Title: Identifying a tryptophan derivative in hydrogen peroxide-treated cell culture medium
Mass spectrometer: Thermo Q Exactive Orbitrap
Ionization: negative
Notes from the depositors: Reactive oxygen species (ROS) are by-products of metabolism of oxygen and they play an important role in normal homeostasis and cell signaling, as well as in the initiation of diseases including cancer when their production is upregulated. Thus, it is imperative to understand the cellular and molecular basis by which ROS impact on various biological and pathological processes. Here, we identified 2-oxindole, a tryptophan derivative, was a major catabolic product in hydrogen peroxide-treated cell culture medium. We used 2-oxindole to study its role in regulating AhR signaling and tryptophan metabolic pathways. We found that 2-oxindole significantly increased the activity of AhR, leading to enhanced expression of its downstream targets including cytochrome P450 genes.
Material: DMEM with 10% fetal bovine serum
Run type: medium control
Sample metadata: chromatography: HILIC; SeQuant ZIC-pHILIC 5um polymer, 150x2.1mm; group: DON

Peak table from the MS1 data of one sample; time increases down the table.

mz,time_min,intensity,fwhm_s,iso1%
227.0932,4.60,1.9e4,20,-
126.9348,4.65,4.3e4,18,-
140.0343,4.67,2.8e4,23,-
116.0342,4.67,2.0e4,23,-
107.0557,4.69,7.7e4,13,-
128.9319,4.71,2.5e4,18,-
203.0681,4.73,3.5e4,94,-
144.0193,4.73,2.3e4,19,-
178.0264,4.73,2.3e4,5,-
145.0192,4.73,2.1e4,15,-
91.0130,4.73,2.0e4,22,-
235.0732,4.73,1.6e4,6,-
137.0822,4.75,3.4e4,32,-
357.0621,4.75,3.3e4,19,-
176.0379,4.75,2.2e4,29,-
113.0597,4.75,1.9e4,35,-
186.1128,4.77,1.1e5,40,-
242.0127,4.77,2.6e4,10,-
107.0155,4.79,7.3e4,6,-
265.1206,4.79,2.0e4,33,-
201.1238,4.84,3.0e4,34,-
142.0499,4.84,1.7e4,13,-
185.1540,4.86,1.7e4,127,-
221.1038,4.86,1.7e4,14,-
137.0234,4.90,1.8e4,9,-
281.1156,4.90,1.6e4,30,-
91.0389,4.93,3.4e4,47,-
82.0480,4.93,2.0e4,42,-
99.0077,4.93,1.9e4,30,-
213.0970,4.93,1.8e4,11,-
92.0131,4.93,1.7e4,9,-
117.0546,4.95,9.1e4,37,-
127.0026,4.95,4.5e4,19,-
145.0860,4.97,2.1e4,45,-
93.0199,4.97,1.9e4,13,-
162.0538,4.97,1.7e4,14,-
280.1317,4.97,1.6e4,9,-
106.0603,4.99,1.6e5,12,-
104.0244,4.99,1.6e5,15,-
188.0935,4.99,1.2e5,88,-
174.0665,4.99,1.2e5,94,-
94.0400,4.99,1.0e5,71,-
112.0505,4.99,7.3e4,86,-
93.0448,4.99,5.9e4,38,-
155.0704,4.99,5.6e4,20,-
126.0662,4.99,4.9e4,23,-
149.0710,4.99,4.8e4,87,-
96.0193,4.99,4.7e4,25,-
219.0883,4.99,4.0e4,23,-
226.1094,4.99,3.6e4,16,-
163.0696,4.99,3.4e4,87,-
85.0396,4.99,3.2e4,11,-
199.0984,4.99,2.8e4,39,-
77.0134,4.99,2.6e4,27,-
208.0623,4.99,2.5e4,69,-
263.1052,4.99,2.3e4,16,-
185.0655,4.99,2.2e4,20,-
294.1112,4.99,2.1e4,36,-
273.1108,4.99,2.1e4,11,-
244.0838,4.99,2.1e4,30,-
129.0448,4.99,2.0e4,31,-
271.1314,4.99,1.8e4,17,-
102.0087,4.99,1.8e4,9,-
219.0996,4.99,1.8e4,15,-
108.0273,4.99,1.7e4,17,-
230.0681,4.99,1.7e4,12,-
162.0043,4.99,1.7e4,8,-
238.1090,5.01,1.9e4,44,-
144.0656,5.06,2.0e4,35,-
194.9053,5.06,1.9e4,19,-
325.1845,5.06,1.8e4,23,-
193.9944,5.08,1.3e5,21,-
258.9210,5.08,5.2e4,242,-
320.8958,5.08,2.3e4,71,-
231.1347,5.08,2.2e4,44,-
85.0032,5.08,1.7e4,27,-
168.9986,5.10,2.8e4,20,-
111.0440,5.10,2.2e4,24,-
272.0188,5.10,2.1e4,52,-
167.9787,5.12,2.7e4,9,-
180.0150,5.12,2.1e4,28,-
146.0271,5.15,1.2e5,24,-
213.0117,5.17,4.1e4,27,-
99.0441,5.17,1.9e4,26,-
177.9994,5.19,1.0e5,20,-
313.9314,5.21,1.6e4,16,-
127.8962,5.24,2.0e4,18,-
248.9975,5.26,3.5e4,18,-
121.0284,5.28,8.0e4,32,-
143.0353,5.28,7.2e4,14,-
87.0189,5.28,2.2e4,43,-
85.0284,5.30,1.6e5,31,-
202.1093,5.30,3.0e4,11,-
195.0669,5.30,2.7e4,37,-
190.0615,5.30,2.1e4,15,-
234.9322,5.30,1.9e4,23,-
166.0977,5.30,1.9e4,19,-
280.1318,5.30,1.9e4,20,-
244.0950,5.30,1.7e4,14,-
271.0951,5.30,1.7e4,11,-
118.0413,5.30,1.6e4,14,-
151.0061,5.33,3.5e4,22,-
167.0470,5.33,1.8e4,31,-
138.0550,5.35,1.9e4,28,-
107.0558,5.42,5.9e4,16,-
154.0864,5.42,1.8e4,289,-
229.1442,5.44,5.9e4,18,-
217.1077,5.44,5.6e4,35,-
164.0345,5.44,4.7e4,22,-
88.0393,5.44,2.8e4,111,-
122.0237,5.44,2.7e4,86,-
235.1701,5.44,1.9e4,32,-
127.0754,5.44,1.7e4,31,-
154.0136,5.47,1.3e5,17,-
91.0389,5.47,3.7e4,29,-
114.0676,5.49,3.5e4,20,-
167.0145,5.49,1.7e4,19,-
107.0149,5.53,7.3e4,20,-
143.0353,5.53,5.2e4,8,-
127.0390,5.53,4.6e4,34,-
137.0234,5.53,2.0e4,11,-
205.0838,5.53,1.7e4,11,-
232.9244,5.56,1.5e5,5,-
239.0684,5.56,1.7e4,15,-
106.0602,5.58,1.3e5,8,-
94.9967,5.58,3.3e4,15,-
187.1081,5.58,2.6e4,37,-
271.9822,5.58,2.5e4,22,-
340.9822,5.60,3.2e4,7,-
217.0726,5.60,1.9e4,53,-
204.0660,5.62,1.0e5,19,-
206.0099,5.62,8.4e4,18,-
121.0284,5.62,7.5e4,33,-
126.9518,5.62,7.5e4,12,-
417.9609,5.62,5.1e4,11,-
250.9953,5.62,4.8e4,15,-
167.0165,5.62,4.3e4,18,-
250.0001,5.62,3.8e4,22,-
355.0255,5.62,3.6e4,13,-
184.9672,5.62,3.5e4,60,-
73.5416,5.62,3.1e4,18,-
341.9799,5.62,2.9e4,9,-
217.1188,5.62,2.8e4,40,-
136.9904,5.62,2.8e4,18,-
105.9806,5.62,2.4e4,16,-
188.0346,5.62,2.2e4,15,-
72.9738,5.62,1.8e4,16,-
325.1845,5.62,1.6e4,117,-
172.0970,5.64,4.1e4,31,-
91.0388,5.64,3.0e4,8,-
235.1701,5.64,2.8e4,19,-
311.9750,5.64,2.7e4,19,-
100.0029,5.64,2.2e4,31,-
136.0394,5.64,2.0e4,20,-
190.0615,5.64,1.8e4,20,-
186.0665,5.67,1.7e4,10,-
135.9886,5.69,9.0e4,24,-
94.9961,5.69,5.2e4,27,-
166.0559,5.69,4.9e4,19,-
106.0995,5.69,3.1e4,39,-
109.0597,5.69,2.2e4,67,-
122.0362,5.69,2.2e4,15,-
199.0982,5.69,1.7e4,25,-
202.1092,5.69,1.6e4,21,-
143.0354,5.71,6.9e4,19,-
119.0352,5.71,6.4e4,15,-
192.0772,5.71,2.9e4,6,-
249.0893,5.71,2.4e4,23,-
128.0091,5.71,2.0e4,7,-
206.1041,5.71,2.0e4,20,-
124.0518,5.71,1.9e4,8,-
149.0347,5.71,1.9e4,15,-
279.1113,5.71,1.9e4,27,-
205.0919,5.71,1.8e4,27,-
179.0342,5.71,1.8e4,22,-
247.0947,5.71,1.8e4,11,-
259.0949,5.71,1.8e4,27,-
188.0651,5.71,1.7e4,8,-
281.1157,5.71,1.7e4,23,-
291.1115,5.71,1.6e4,14,-
244.0837,5.71,1.6e4,28,-
107.0156,5.73,4.6e4,11,-
130.9379,5.78,1.9e4,12,-
132.0303,5.78,1.7e4,54,-
103.0390,5.85,1.4e5,25,-
128.9408,5.85,6.3e4,15,-
193.9944,5.87,2.3e4,21,-
106.0203,5.89,1.5e5,15,-
242.0127,5.92,6.2e4,16,-
135.0430,5.92,2.5e4,18,-
142.0499,5.96,1.8e4,122,-
320.8957,5.96,1.8e4,30,-
220.0393,5.96,1.6e4,16,-
298.9136,6.00,3.8e4,54,-
220.1071,6.00,1.6e4,21,-
303.1100,6.02,1.1e5,25,12
104.0165,6.02,9.4e4,17,-
281.0991,6.02,8.6e4,22,-
151.9836,6.02,6.9e4,18,-
298.0933,6.02,6.7e4,26,-
